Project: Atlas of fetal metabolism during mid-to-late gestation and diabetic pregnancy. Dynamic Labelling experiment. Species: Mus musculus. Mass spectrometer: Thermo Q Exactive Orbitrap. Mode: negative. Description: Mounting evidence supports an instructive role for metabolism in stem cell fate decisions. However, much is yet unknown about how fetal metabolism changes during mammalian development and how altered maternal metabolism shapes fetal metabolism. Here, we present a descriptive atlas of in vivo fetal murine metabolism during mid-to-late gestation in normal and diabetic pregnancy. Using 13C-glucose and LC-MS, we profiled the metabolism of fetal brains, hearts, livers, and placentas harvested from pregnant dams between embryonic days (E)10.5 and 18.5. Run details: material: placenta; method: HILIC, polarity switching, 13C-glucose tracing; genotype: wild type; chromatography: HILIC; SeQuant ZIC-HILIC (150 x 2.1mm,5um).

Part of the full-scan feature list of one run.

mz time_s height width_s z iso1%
271.9742 247 6.4e4 26 - -
327.0838 247 5.7e4 32 - -
258.0781 247 4.6e4 23 - -
348.9513 247 4.5e4 16 - -
91.0387 247 4.4e4 19 - -
166.0470 247 4.3e4 39 - -
359.1235 247 4.1e4 36 - -
291.1990 247 3.2e4 135 - -
233.0827 247 3.1e4 19 - -
72.9917 247 2.8e4 51 - -
316.1755 247 2.7e4 48 - -
386.1807 247 2.5e4 144 - -
250.0363 247 2.4e4 38 - -
461.1584 247 2.4e4 113 - -
174.1033 247 2.2e4 55 - -
157.0117 251 2.2e5 19 - -
192.9968 251 1.7e5 26 - -
217.0342 251 1.5e5 23 - -
350.1077 251 1.1e5 39 - -
346.1178 251 6.0e4 19 - -
192.0004 251 5.3e4 22 - -
298.1592 251 4.4e4 48 - -
84.0077 251 3.5e4 42 - -
242.1024 251 2.5e4 35 - -
133.0644 251 1.9e4 64 - -
188.0505 254 2.1e5 29 - -
192.0578 254 1.6e5 29 - -
73.0280 254 1.2e5 39 - -
89.0326 254 1.0e5 16 - -
89.0140 254 9.3e4 26 - -
244.1291 254 7.8e4 29 - -
89.0356 254 7.2e4 10 - -
89.0161 254 6.2e4 23 - -
272.9713 254 5.9e4 26 - -
114.0228 254 5.8e4 29 - -
89.0302 254 5.2e4 16 - -
291.9951 254 5.1e4 22 - -
136.0268 254 5.0e4 19 - -
272.9884 254 4.8e4 26 - -
237.0870 254 4.4e4 23 - -
